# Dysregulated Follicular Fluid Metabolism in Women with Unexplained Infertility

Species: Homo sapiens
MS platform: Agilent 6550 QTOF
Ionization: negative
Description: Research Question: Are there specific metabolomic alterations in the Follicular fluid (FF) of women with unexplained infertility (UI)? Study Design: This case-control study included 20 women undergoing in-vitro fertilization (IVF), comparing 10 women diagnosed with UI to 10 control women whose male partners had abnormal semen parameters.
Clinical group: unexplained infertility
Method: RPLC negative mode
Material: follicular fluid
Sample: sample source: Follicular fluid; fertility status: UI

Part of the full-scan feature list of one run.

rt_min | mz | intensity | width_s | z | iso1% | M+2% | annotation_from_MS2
9.01 | 590.343 | 5.8e3 | 44 | 1 | 36 | - |
9.07 | 347.259 | 6.1e4 | 27 | 1 | 24 | - |
9.07 | 323.259 | 2.8e4 | 27 | 1 | 23 | - |
9.07 | 436.282 | 1.0e4 | 31 | 1 | 27 | - |
9.07 | 383.235 | 7.5e3 | 31 | - | - | - |
9.07 | 359.234 | 4.5e3 | 27 | - | - | - |
9.15 | 415.320 | 4.1e3 | 26 | - | - | - |
9.20 | 556.319 | 4.9e5 | 34 | 1 | 28 | - |
9.20 | 566.347 | 6.1e4 | 30 | 1 | 28 | - |
9.20 | 279.233 | 4.1e4 | 26 | 1 | 19 | - |
9.20 | 846.533 | 2.8e4 | 34 | 1 | 48 | - |
9.20 | 337.201 | 1.8e4 | 42 | 1 | 19 | - |
9.20 | 303.232 | 1.0e4 | 30 | 1 | 22 | - |
9.20 | 462.299 | 5.2e3 | 30 | - | - | - |
9.27 | 506.326 | 2.9e5 | 34 | 1 | 24 | - |
9.27 | 834.534 | 8.9e4 | 27 | 1 | 44 | 13 |
9.27 | 588.261 | 2.4e4 | 51 | 1 | 29 | 67 |
9.27 | 327.231 | 1.3e4 | 27 | 1 | 23 | - |
9.27 | 381.232 | 8.9e3 | 38 | - | - | - |
9.27 | 526.350 | 4.4e3 | 31 | - | - | - |
9.27 | 700.436 | 4.2e3 | 60 | - | - | - |
9.33 | 516.320 | 3.3e4 | 31 | 1 | 26 | 32 |
9.33 | 464.315 | 2.7e4 | 34 | 1 | 25 | - |
9.33 | 514.307 | 2.6e4 | 35 | 1 | 25 | - |
9.33 | 466.330 | 2.5e4 | 31 | 1 | 30 | - |
9.33 | 860.549 | 2.1e4 | 22 | 1 | 48 | - |
9.33 | 975.642 | 8.2e3 | 42 | 1 | 57 | - |
9.33 | 425.258 | 5.2e3 | 38 | - | - | - |
9.39 | 299.259 | 3.5e4 | 30 | 1 | 22 | - |
9.39 | 544.321 | 3.5e4 | 30 | 1 | 26 | 30 |
9.39 | 542.337 | 3.3e4 | 62 | 1 | 28 | - |
9.39 | 494.325 | 1.9e4 | 30 | 1 | 28 | - |
9.39 | 606.328 | 9.4e3 | 27 | - | - | - |
9.39 | 614.276 | 8.8e3 | 22 | 1 | 27 | - |
9.39 | 714.452 | 4.4e3 | 36 | 1 | 48 | - |
9.39 | 524.332 | 4.4e3 | 38 | - | - | - |
9.39 | 335.235 | 4.3e3 | 27 | - | - | - |
9.39 | 490.331 | 4.0e3 | 30 | - | - | - |
9.39 | 309.171 | 3.8e3 | 87 | - | - | - |
9.45 | 339.200 | 1.6e6 | 36 | 1 | 20 | 5 |
9.45 | 582.330 | 2.1e4 | 29 | 1 | 32 | - |
9.45 | 492.345 | 1.7e4 | 33 | 1 | 33 | - |
9.45 | 397.158 | 1.5e4 | 29 | 1 | 20 | 37 |
9.45 | 329.248 | 6.0e3 | 22 | - | - | - |
9.45 | 441.276 | 3.9e3 | 19 | - | - | - |
9.45 | 552.364 | 3.8e3 | 23 | - | - | - |
9.52 | 281.248 | 5.9e4 | 29 | 1 | 17 | - |
9.52 | 367.231 | 1.0e4 | 48 | 1 | 24 | - |
9.52 | 354.218 | 4.0e3 | 52 | - | - | - |
9.59 | 848.548 | 3.0e4 | 36 | 1 | 44 | 15 |
9.59 | 375.288 | 5.6e3 | 24 | - | - | - |
9.64 | 331.263 | 5.7e3 | 28 | - | - | - |
9.74 | 862.565 | 7.8e4 | 28 | 1 | 46 | 14 |
9.74 | 283.263 | 4.6e4 | 34 | 1 | 19 | - |
9.74 | 463.343 | 9.0e3 | 48 | - | - | - |
9.74 | 670.230 | 4.8e3 | 34 | - | - | - |
9.74 | 668.233 | 4.3e3 | 30 | - | - | - |
9.74 | 377.293 | 4.0e3 | 17 | - | - | - |
9.74 | 580.970 | 4.0e3 | 24 | - | - | - |
9.79 | 558.334 | 2.7e6 | 30 | 1 | 26 | 33 |
9.79 | 508.342 | 1.4e6 | 30 | 1 | 26 | 4 |
9.79 | 568.363 | 3.2e5 | 30 | 1 | 26 | 5 |
9.79 | 616.292 | 4.7e4 | 33 | 1 | 25 | 60 |
9.79 | 391.226 | 8.0e3 | 41 | - | - | - |
9.79 | 489.356 | 6.1e3 | 41 | - | - | - |
9.79 | 626.320 | 5.0e3 | 30 | - | - | - |
9.79 | 431.319 | 4.1e3 | 20 | - | - | - |
9.87 | 584.348 | 2.7e4 | 29 | 1 | 37 | 38 |
9.87 | 439.377 | 2.4e4 | 26 | 1 | 30 | - |
9.87 | 353.214 | 1.7e4 | 57 | - | - | - |
9.87 | 653.300 | 1.3e4 | 29 | - | - | - |
9.87 | 534.355 | 1.2e4 | 29 | - | - | - |
9.87 | 321.212 | 1.1e4 | 41 | - | - | - |
9.87 | 475.354 | 1.0e4 | 23 | 1 | 38 | - |
9.87 | 443.318 | 5.8e3 | 19 | - | - | - |
9.92 | 357.279 | 1.4e4 | 25 | - | - | - |
9.92 | 465.357 | 8.4e3 | 46 | - | - | - |
9.92 | 393.256 | 6.6e3 | 25 | - | - | - |
9.92 | 676.248 | 4.2e3 | 37 | - | - | - |
10.02 | 671.269 | 3.7e5 | 17 | 1 | 33 | 34 |
10.02 | 441.394 | 4.2e4 | 20 | 1 | 27 | - |
10.02 | 445.333 | 3.8e4 | 25 | 1 | 30 | - |
10.02 | 537.414 | 2.3e4 | 25 | 1 | 35 | - |
10.02 | 477.369 | 2.0e4 | 20 | - | - | - |
10.02 | 467.372 | 1.2e4 | 25 | - | - | - |
10.02 | 544.350 | 1.2e4 | 20 | - | - | - |
10.02 | 381.245 | 1.1e4 | 32 | 1 | 26 | - |
10.02 | 572.349 | 1.1e4 | 25 | 1 | 32 | 33 |
10.02 | 681.296 | 9.9e3 | 17 | - | - | - |
10.02 | 494.360 | 7.8e3 | 19 | - | - | - |
10.02 | 694.961 | 5.5e3 | 20 | - | - | - |
10.02 | 417.210 | 5.2e3 | 34 | - | - | - |
10.02 | 522.352 | 5.1e3 | 22 | 1 | 47 | - |
10.02 | 427.377 | 4.4e3 | 22 | - | - | - |
10.02 | 546.350 | 4.2e3 | 28 | - | - | - |
10.02 | 330.985 | 4.0e3 | 109 | - | - | - |
10.02 | 511.398 | 4.0e3 | 34 | - | - | - |
10.06 | 539.430 | 4.1e4 | 22 | 1 | 31 | - |
10.06 | 491.373 | 1.3e4 | 30 | 1 | 44 | - |
10.06 | 397.367 | 1.2e4 | 17 | - | - | - |
10.06 | 421.366 | 9.2e3 | 25 | - | - | - |
10.06 | 409.367 | 8.7e3 | 25 | - | - | - |
10.06 | 479.368 | 7.5e3 | 25 | - | - | - |
10.06 | 425.362 | 6.9e3 | 25 | - | - | - |
10.06 | 457.342 | 6.8e3 | 25 | - | - | - |
10.06 | 435.345 | 6.5e3 | 25 | - | - | - |
10.06 | 726.102 | 5.8e3 | 28 | - | - | - |
10.06 | 471.343 | 5.6e3 | 22 | - | - | - |
10.06 | 438.972 | 4.7e3 | 76 | - | - | - |
10.06 | 564.394 | 4.6e3 | 17 | - | - | - |
10.06 | 116.995 | 4.4e3 | 112 | - | - | - |
10.06 | 533.382 | 3.9e3 | 32 | - | - | - |
10.16 | 473.282 | 1.2e5 | 19 | 1 | 29 | 5 |
10.16 | 162.838 | 5.6e4 | 53 | - | - | - |
10.16 | 160.841 | 5.6e4 | 53 | - | - | - |
10.16 | 473.361 | 3.1e4 | 19 | 1 | 28 | - |
10.16 | 519.404 | 2.2e4 | 38 | - | - | - |
10.16 | 449.361 | 2.1e4 | 25 | 1 | 30 | - |
10.16 | 493.388 | 2.0e4 | 34 | 1 | 28 | - |
10.16 | 586.362 | 1.9e4 | 16 | - | - | - |
10.16 | 164.835 | 1.6e4 | 53 | - | - | - |
10.16 | 459.343 | 9.7e3 | 22 | 1 | 30 | - |
10.16 | 536.373 | 8.2e3 | 25 | - | - | - |
10.16 | 395.261 | 8.1e3 | 28 | - | - | - |
10.16 | 588.361 | 6.9e3 | 16 | - | - | - |
10.16 | 485.283 | 6.5e3 | 34 | 1 | 40 | - |
10.16 | 521.332 | 6.0e3 | 22 | - | - | - |
10.16 | 535.395 | 5.8e3 | 36 | - | - | - |
10.16 | 515.371 | 5.6e3 | 25 | - | - | - |
10.21 | 410.221 | 3.1e4 | 50 | 1 | 23 | 34 |
10.21 | 517.389 | 2.1e4 | 31 | 1 | 35 | - |
10.21 | 411.383 | 2.0e4 | 17 | 1 | 29 | - |
10.21 | 495.402 | 1.3e4 | 25 | - | - | - |
10.21 | 475.376 | 1.1e4 | 17 | - | - | - |
10.21 | 423.381 | 8.6e3 | 19 | - | - | - |
10.21 | 495.303 | 7.6e3 | 29 | 1 | 37 | 37 |
10.21 | 419.256 | 7.0e3 | 19 | - | - | - |
10.21 | 499.377 | 6.8e3 | 25 | - | - | - |
10.21 | 451.376 | 5.3e3 | 22 | - | - | - |
10.21 | 542.846 | 4.3e3 | 25 | - | - | - |
10.21 | 609.464 | 4.1e3 | 19 | - | - | - |
10.21 | 744.958 | 3.9e3 | 17 | - | - | - |
10.21 | 543.400 | 3.9e3 | 17 | - | - | - |
10.28 | 197.807 | 1.3e5 | 67 | - | - | - |
10.28 | 199.804 | 5.5e4 | 74 | - | - | - |
10.28 | 545.419 | 1.5e4 | 29 | - | - | - |
10.28 | 201.801 | 1.2e4 | 70 | - | - | - |
10.28 | 374.243 | 9.1e3 | 50 | 1 | 28 | - |
10.28 | 615.454 | 6.5e3 | 27 | 1 | 45 | - |
10.34 | 593.478 | 1.6e5 | 27 | 1 | 33 | - |
10.34 | 195.810 | 1.1e5 | 70 | - | - | - |
10.34 | 521.420 | 4.3e4 | 29 | 1 | 34 | - |
10.34 | 501.393 | 2.7e4 | 24 | 1 | 33 | - |
10.34 | 589.444 | 1.5e4 | 32 | 1 | 43 | - |
10.34 | 144.869 | 9.1e3 | 70 | - | - | - |
10.34 | 146.866 | 8.2e3 | 70 | - | - | - |
10.34 | 553.445 | 6.8e3 | 17 | - | - | - |
10.34 | 193.814 | 5.9e3 | 70 | - | - | - |
10.34 | 605.471 | 5.4e3 | 19 | - | - | - |
10.34 | 477.390 | 5.2e3 | 16 | - | - | - |
10.34 | 172.840 | 3.9e3 | 84 | - | - | - |
10.44 | 595.494 | 2.3e5 | 24 | 1 | 33 | 8 | C36H67O6-
10.44 | 591.460 | 7.3e4 | 27 | 1 | 34 | - |
10.44 | 503.408 | 2.4e4 | 24 | 1 | 32 | - |
10.44 | 547.435 | 2.2e4 | 24 | 1 | 37 | - |
10.44 | 565.443 | 1.2e4 | 32 | 1 | 33 | - |
10.49 | 666.060 | 1.1e6 | 44 | 1 | 45 | 13 |
10.49 | 575.468 | 2.1e5 | 20 | 1 | 33 | - |
10.49 | 573.453 | 1.3e5 | 19 | 1 | 37 | - |
10.49 | 549.452 | 9.4e4 | 20 | 1 | 31 | - |
10.49 | 567.461 | 4.1e4 | 27 | 1 | 33 | - |
10.49 | 664.064 | 4.0e4 | 44 | 1 | 39 | - |
10.49 | 569.476 | 3.3e4 | 23 | 1 | 48 | - |
10.49 | 571.437 | 2.1e4 | 19 | - | - | - |
10.49 | 523.434 | 1.6e4 | 19 | 1 | 31 | - |
10.49 | 625.503 | 1.5e4 | 20 | 1 | 39 | 27 |
10.49 | 623.488 | 1.2e4 | 19 | 1 | 40 | - |
10.49 | 505.423 | 9.7e3 | 20 | - | - | - |
10.49 | 661.477 | 8.0e3 | 14 | - | - | - |
10.49 | 611.439 | 7.9e3 | 14 | 1 | 45 | 69 |
10.49 | 585.425 | 5.8e3 | 16 | - | - | - |
10.49 | 617.462 | 5.7e3 | 28 | 1 | 47 | - |
10.49 | 659.463 | 5.6e3 | 16 | - | - | - |
10.49 | 515.406 | 5.4e3 | 16 | - | - | - |
10.49 | 525.447 | 5.1e3 | 20 | - | - | - |
10.49 | 605.406 | 4.7e3 | 16 | - | - | - |
10.55 | 577.481 | 8.8e4 | 25 | 1 | 32 | 21 |
10.55 | 551.466 | 5.6e4 | 25 | 1 | 31 | - |
10.55 | 896.586 | 3.4e4 | 20 | 1 | 48 | 38 |
10.55 | 529.425 | 3.2e4 | 20 | 1 | 34 | - |
10.55 | 531.439 | 2.0e4 | 19 | 1 | 29 | - |
10.55 | 631.487 | 8.6e3 | 16 | 1 | 47 | - |
10.55 | 544.448 | 6.7e3 | 14 | - | - | - |
10.55 | 651.516 | 6.2e3 | 25 | - | - | - |
10.55 | 752.527 | 5.5e3 | 23 | - | - | - |
10.55 | 751.525 | 4.6e3 | 23 | - | - | - |
10.60 | 734.533 | 4.7e4 | 19 | - | - | - |
10.60 | 633.507 | 2.1e4 | 20 | 1 | 41 | - |
10.60 | 669.482 | 1.5e4 | 12 | 1 | 41 | - |
10.60 | 583.492 | 1.0e4 | 19 | - | - | - |
